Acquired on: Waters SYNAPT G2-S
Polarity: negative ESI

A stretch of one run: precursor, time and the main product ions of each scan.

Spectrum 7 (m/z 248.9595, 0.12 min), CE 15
m/z 213.860=1.00,184.876=0.81,181.084=0.41,136.924=0.48,136.919=0.36.

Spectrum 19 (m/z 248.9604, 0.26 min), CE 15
m/z 184.879=0.49,167.889=0.84,158.913=1.00,152.919=0.73,136.923=0.46.

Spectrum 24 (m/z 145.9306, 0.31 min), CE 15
m/z 64.862=0.96,63.710=1.00,55.303=0.48.

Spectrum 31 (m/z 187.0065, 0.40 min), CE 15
m/z 187.003=0.68,146.899=0.93,141.158=0.54,109.028=0.68,108.053=0.82,107.050=1.00,92.026=0.79.

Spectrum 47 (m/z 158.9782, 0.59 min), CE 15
m/z 145.891=0.38,130.980=0.49,116.987=0.47,114.989=1.00,70.999=0.51.

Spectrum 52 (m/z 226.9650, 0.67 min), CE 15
m/z 182.908=0.33,180.915=0.53,152.917=0.69,136.931=1.00,118.939=0.31.

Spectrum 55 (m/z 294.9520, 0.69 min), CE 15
m/z 279.112=0.25,278.852=0.41,260.875=0.27,238.890=0.18,225.040=0.31,199.240=0.18,183.017=0.21,181.037=0.27,176.899=0.36,168.076=0.94,166.095=0.25,165.042=0.24,154.908=0.20,137.154=0.30,125.036=0.28,110.073=0.17,107.063=0.25,96.971=0.32,94.923=0.22,92.928=1.00,80.038=0.18,78.958=0.31.

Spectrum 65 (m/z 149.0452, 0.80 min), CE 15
m/z 75.008=1.00.

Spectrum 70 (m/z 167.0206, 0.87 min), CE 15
m/z 167.018=1.00,125.012=0.12,124.014=0.75,97.003=0.19,96.021=0.48,69.011=0.26.

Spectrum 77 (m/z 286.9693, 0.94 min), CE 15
m/z 240.876=0.04,168.022=0.07,167.879=0.11,167.021=1.00,155.954=0.05,127.956=0.06,124.014=0.32,111.008=0.05,108.047=0.04,96.021=0.18.

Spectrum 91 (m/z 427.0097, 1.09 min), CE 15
m/z 368.015=0.10,335.040=0.09,306.897=0.10,282.982=0.20,247.997=0.11,238.992=0.10,225.952=0.11,217.011=0.09,216.910=0.07,205.935=0.14,192.024=0.09,191.020=1.00,173.004=0.08,170.973=0.10,156.958=0.12,148.983=0.08,132.991=0.12,124.016=0.09,111.008=1.00,110.034=0.10,87.008=0.18,85.029=0.07.

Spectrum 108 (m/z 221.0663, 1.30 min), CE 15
m/z 197.067=0.93,155.056=0.18,154.060=0.45,140.050=0.77,140.045=0.30,140.037=0.18,132.993=0.49,127.054=1.00,114.028=0.18,113.023=0.24,112.053=0.29,112.025=0.27,104.041=0.24,103.039=0.33,98.036=0.28,97.039=0.57,96.969=0.22,96.961=0.67,94.031=0.24,85.041=0.40,72.047=0.57,72.044=0.96.

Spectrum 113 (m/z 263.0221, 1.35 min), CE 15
m/z 226.003=0.13,221.095=0.11,216.051=0.08,208.138=0.11,207.865=0.14,197.877=0.08,197.064=0.13,184.999=0.08,178.909=0.07,165.055=0.35,152.894=0.12,151.036=0.22,150.031=0.67,148.902=0.15,140.013=0.07,135.031=0.08,132.006=0.10,121.030=1.00,109.042=0.13,93.035=0.49,87.009=0.16,82.006=0.27.

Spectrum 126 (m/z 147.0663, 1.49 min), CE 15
m/z 101.060=0.81,69.315=1.00.

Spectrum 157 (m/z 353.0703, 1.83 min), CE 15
m/z 317.081=0.43,270.989=0.62,252.938=0.34,251.994=0.60,194.894=0.55,193.031=0.45,185.044=0.73,179.033=0.51,178.072=0.64,178.049=0.88,176.986=0.41,165.040=0.81,164.985=0.33,162.021=1.00,160.043=0.37,152.889=0.36,150.016=0.43,148.958=0.35,137.060=0.60,126.091=0.52,126.002=0.36,57.032=0.49.

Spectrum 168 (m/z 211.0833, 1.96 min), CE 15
m/z 197.062=0.33,197.020=0.48,168.031=0.33,142.049=0.67,136.041=0.72,135.045=0.63,134.064=0.46,132.044=0.39,121.027=0.48,120.052=0.48,115.039=0.54,79.957=1.00.

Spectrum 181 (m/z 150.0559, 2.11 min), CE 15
m/z 150.055=1.00,108.023=0.48,99.995=0.48,68.102=0.58.

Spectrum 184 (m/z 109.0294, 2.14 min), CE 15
m/z 109.029=1.00,85.028=0.07.

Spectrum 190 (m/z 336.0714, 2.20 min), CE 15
m/z 201.110=0.06,190.981=0.05,164.010=0.06,163.041=0.09,161.043=0.10,161.027=0.09,160.040=1.00,158.082=0.05,133.032=0.06,124.010=0.04,117.020=0.07,113.027=0.06.

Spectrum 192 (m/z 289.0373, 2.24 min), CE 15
m/z 289.036=0.08,274.076=0.08,212.103=0.14,211.097=0.66,211.062=0.09,210.047=0.06,209.043=0.32,194.021=0.24,176.049=0.06,172.989=0.08,165.056=0.11,152.050=0.10,151.040=0.18,150.032=0.39,149.062=0.07,138.063=0.06,137.060=1.00,135.045=0.58,124.005=0.11,123.046=0.09,119.955=0.05,95.013=0.06.

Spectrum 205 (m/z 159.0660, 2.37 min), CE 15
m/z 133.030=1.00,119.050=0.17.

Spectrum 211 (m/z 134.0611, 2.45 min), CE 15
m/z 134.061=1.00.

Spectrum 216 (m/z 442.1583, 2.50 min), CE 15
m/z 400.082=0.09,395.093=0.18,383.185=0.09,298.076=0.08,285.791=0.09,265.104=0.09,262.002=0.10,242.016=0.11,239.152=0.08,235.009=0.10,221.144=0.09,220.067=0.15,219.064=1.00,191.070=0.09,175.071=0.11,162.056=0.10,149.099=0.08,145.062=0.46,141.043=0.09,113.024=0.17,99.008=0.11,96.961=0.08.

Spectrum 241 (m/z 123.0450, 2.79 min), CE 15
m/z 123.045=1.00.

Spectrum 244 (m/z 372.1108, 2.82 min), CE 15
m/z 372.112=0.65,293.163=0.04,293.156=0.14,292.155=1.00,208.097=0.08,203.036=0.04,191.071=0.11,135.046=0.21.

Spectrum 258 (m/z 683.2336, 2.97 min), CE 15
m/z 616.122=0.06,470.458=0.04,397.006=0.13,353.123=0.04,289.115=0.04,286.883=0.05,188.012=0.04,188.007=0.04,187.007=1.00,165.055=0.05,85.029=0.05.

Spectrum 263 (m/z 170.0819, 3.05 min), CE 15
m/z 85.206=1.00.

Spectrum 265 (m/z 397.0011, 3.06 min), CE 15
m/z 383.133=0.82,317.149=0.60,310.066=0.85,285.041=0.67,250.052=0.48,224.059=0.90,203.072=0.75,203.000=0.90,188.144=0.48,187.006=0.92,181.052=0.68,180.103=1.00,176.085=0.48,176.080=0.50,164.212=0.53,159.032=0.47,154.995=0.67,133.012=0.57,132.835=0.55,118.927=0.73,111.045=0.97,103.003=0.52.

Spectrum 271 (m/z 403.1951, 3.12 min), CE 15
m/z 403.195=1.00,385.177=0.18,384.131=0.31,309.129=0.21,275.144=0.21,269.033=0.37,248.940=0.24,245.075=0.26,230.150=0.18,225.869=0.36,223.032=0.28,203.003=0.17,200.070=0.17,193.034=0.20,178.029=0.25,136.089=0.20,136.052=0.16,119.036=0.21,117.020=0.39,113.023=0.17,85.031=0.19,72.992=0.29.

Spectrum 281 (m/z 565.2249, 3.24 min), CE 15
m/z 518.109=0.20,507.263=0.19,505.986=0.19,498.244=0.27,497.242=0.22,472.312=0.18,429.201=0.18,401.186=0.31,393.060=0.25,372.079=0.19,355.163=0.22,347.774=0.21,322.211=0.35,321.206=1.00,280.119=0.24,248.030=0.26,205.016=0.21,176.026=0.19,141.053=0.24,108.054=0.22,103.001=0.27,102.987=0.19.

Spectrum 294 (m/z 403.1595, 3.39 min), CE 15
m/z 403.162=1.00,385.182=0.37,341.125=0.53,308.669=0.82,291.015=0.42,290.015=0.66,270.890=0.38,242.011=0.72,237.968=0.57,230.087=0.67,227.886=0.33,225.867=0.63,216.046=0.43,212.045=0.32,197.997=0.49,187.007=0.39,161.062=0.32,157.011=0.50,130.931=0.38,110.017=0.32,87.012=0.78,85.029=0.36.

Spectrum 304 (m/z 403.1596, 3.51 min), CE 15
m/z 403.157=0.32,361.180=0.22,338.130=0.16,335.074=0.27,326.099=0.20,297.124=0.16,283.092=0.17,282.813=0.16,253.058=0.75,249.109=0.24,237.080=0.23,232.133=0.23,228.135=0.33,227.070=0.17,225.114=0.26,206.011=0.16,200.879=0.25,165.127=0.26,161.040=0.21,121.871=0.23,113.025=1.00,98.978=0.35.

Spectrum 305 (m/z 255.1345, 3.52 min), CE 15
m/z 220.917=0.23,211.135=0.48,195.136=0.25,193.867=0.26,186.928=0.28,179.069=1.00,173.062=0.30,164.044=0.22,149.906=0.58,148.950=0.43,147.908=0.25,147.048=0.42,145.905=0.35,128.038=0.39,120.952=0.22,107.049=0.22,104.051=0.38.

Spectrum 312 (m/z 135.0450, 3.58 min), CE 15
m/z 135.083=0.48,135.048=0.45,135.043=1.00,134.034=0.52.

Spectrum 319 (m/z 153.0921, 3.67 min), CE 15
m/z 152.917=1.00.

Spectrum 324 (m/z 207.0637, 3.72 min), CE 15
m/z 168.062=0.44,163.083=0.80,161.062=1.00,130.042=0.66,129.997=0.61,128.948=0.56,126.995=0.44,122.063=0.85,105.034=0.37,73.944=0.56.

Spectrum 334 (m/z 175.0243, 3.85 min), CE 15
m/z 110.138=0.80,64.985=0.88,64.614=1.00.

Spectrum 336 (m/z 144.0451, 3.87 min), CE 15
m/z 144.309=0.33,144.044=1.00.

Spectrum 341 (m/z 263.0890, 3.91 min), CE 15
m/z 247.095=0.43,245.115=0.33,245.078=0.34,225.957=1.00,221.153=0.59,219.100=0.31,210.857=0.29,205.082=0.38,205.043=0.53,203.071=0.76,193.088=0.36,191.068=0.36,174.918=0.38,162.892=0.41,159.083=0.66,152.042=0.41,147.890=0.31,132.904=0.45,128.038=0.34,123.987=0.28,119.051=0.62,79.958=0.38.

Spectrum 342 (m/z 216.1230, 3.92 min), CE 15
m/z 159.043=1.00,155.107=0.49,149.987=0.69,135.081=0.61.

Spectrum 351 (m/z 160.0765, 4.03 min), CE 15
m/z 142.889=1.00.

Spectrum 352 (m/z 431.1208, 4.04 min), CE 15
m/z 415.141=0.37,368.151=0.37,341.084=0.35,255.762=0.43,255.152=0.39,254.053=0.46,252.165=0.48,247.822=0.35,223.092=0.56,216.104=0.44,213.001=0.50,209.155=0.39,204.065=0.81,197.098=0.41,193.002=0.33,187.135=0.39,172.007=0.52,160.078=0.59,118.864=0.35,95.013=0.38,86.977=0.39,85.030=1.00.

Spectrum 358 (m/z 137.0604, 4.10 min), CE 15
m/z 122.041=1.00.

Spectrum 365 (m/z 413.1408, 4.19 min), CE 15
m/z 386.091=0.25,349.200=0.25,347.166=0.08,346.158=0.17,345.156=1.00,344.003=0.20,303.119=0.08,264.135=0.12,245.864=0.07,241.144=0.08,216.112=0.08,215.070=0.12,213.056=0.08,210.948=0.14,209.958=0.09,209.079=0.10,192.106=0.13,157.014=0.11,156.104=0.18,130.092=0.18,129.056=0.07,85.031=0.08.

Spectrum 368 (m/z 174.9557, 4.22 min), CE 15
m/z 153.810=1.00,87.024=0.49,76.940=0.71.

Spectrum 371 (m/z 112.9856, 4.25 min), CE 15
m/z 86.750=0.64,70.036=1.00.

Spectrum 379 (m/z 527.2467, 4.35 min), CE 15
m/z 320.192=0.21,319.190=1.00.

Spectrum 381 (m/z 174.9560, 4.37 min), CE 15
m/z 51.685=1.00.

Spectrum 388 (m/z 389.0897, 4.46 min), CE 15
m/z 389.087=1.00,377.115=0.47,347.084=0.58,322.847=0.40,286.796=0.28,254.930=0.65,250.114=0.38,235.095=0.51,207.152=0.32,201.995=0.40,196.038=1.00,192.905=0.64,182.056=0.31,180.146=0.44,175.970=0.60,166.022=0.31,165.054=0.51,147.077=0.42,145.063=0.29,128.035=0.43,99.007=0.62,95.053=0.43.

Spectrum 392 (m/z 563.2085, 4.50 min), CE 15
m/z 563.209=0.13,496.227=0.05,495.222=0.17,387.177=0.07,320.194=0.20,319.190=1.00,113.024=0.06.

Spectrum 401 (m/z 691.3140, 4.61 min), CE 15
m/z 346.157=0.17,345.154=1.00.

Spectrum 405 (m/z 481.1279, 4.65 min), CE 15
m/z 413.135=0.19,404.106=0.06,388.075=0.07,373.054=0.07,373.046=0.13,347.171=0.11,347.155=0.11,347.130=0.06,346.157=0.16,345.154=1.00,330.035=0.10,316.010=0.10,315.014=0.10,299.985=0.13,290.921=0.06,283.992=0.07,261.113=0.12,243.029=0.06,186.069=0.09,167.036=0.13,153.001=0.07,85.031=0.09.

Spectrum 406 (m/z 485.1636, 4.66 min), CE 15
m/z 485.160=1.00,443.172=0.45,373.032=0.52,311.228=0.60,303.845=0.56,284.078=0.41,273.068=0.40,266.148=0.52,250.121=0.80,237.156=0.75,235.095=0.43,220.063=0.48,218.975=0.43,218.091=0.44,217.883=0.40,188.001=0.45,176.027=0.68,149.914=0.47,127.078=0.77,99.962=0.37,85.029=0.43,83.013=0.48.

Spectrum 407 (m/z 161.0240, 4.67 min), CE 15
m/z 138.522=0.42,136.760=0.94,117.036=1.00,117.032=0.18.

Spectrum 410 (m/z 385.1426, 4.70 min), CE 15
m/z 385.144=0.21,260.185=0.31,259.181=1.00,225.869=0.12,216.177=0.10,165.129=0.05.

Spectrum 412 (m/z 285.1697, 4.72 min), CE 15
m/z 285.171=0.10,225.887=0.16,222.870=0.19,218.863=0.16,218.027=0.23,209.086=0.14,208.098=0.16,206.120=0.18,194.906=0.21,185.018=0.23,183.012=0.10,174.001=0.11,165.071=0.14,161.058=0.12,150.912=0.09,149.908=1.00,137.062=0.14,137.057=0.12,131.896=0.13,119.051=0.16,107.051=0.22,99.046=0.23.

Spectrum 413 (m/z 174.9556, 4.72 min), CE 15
m/z 164.035=0.35,130.968=1.00,93.929=0.36,86.975=0.31.

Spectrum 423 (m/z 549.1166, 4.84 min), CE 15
m/z 413.143=0.36,347.161=0.05,346.160=0.22,346.153=0.10,345.154=1.00,113.027=0.04.

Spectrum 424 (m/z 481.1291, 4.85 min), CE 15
m/z 413.142=0.11,367.138=0.09,347.163=0.06,346.158=0.22,345.155=1.00.

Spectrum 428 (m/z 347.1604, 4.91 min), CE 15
m/z 347.160=0.57,328.821=0.93,307.299=0.76,304.858=0.56,304.187=0.51,303.848=0.49,286.845=0.76,215.006=0.58,214.999=0.71,210.118=0.78,204.117=0.64,203.103=0.62,162.915=0.91,149.060=0.40,148.020=0.53,135.048=1.00,129.019=0.40,124.008=0.40,113.025=0.56,104.956=0.53,94.981=0.51,79.958=0.42.
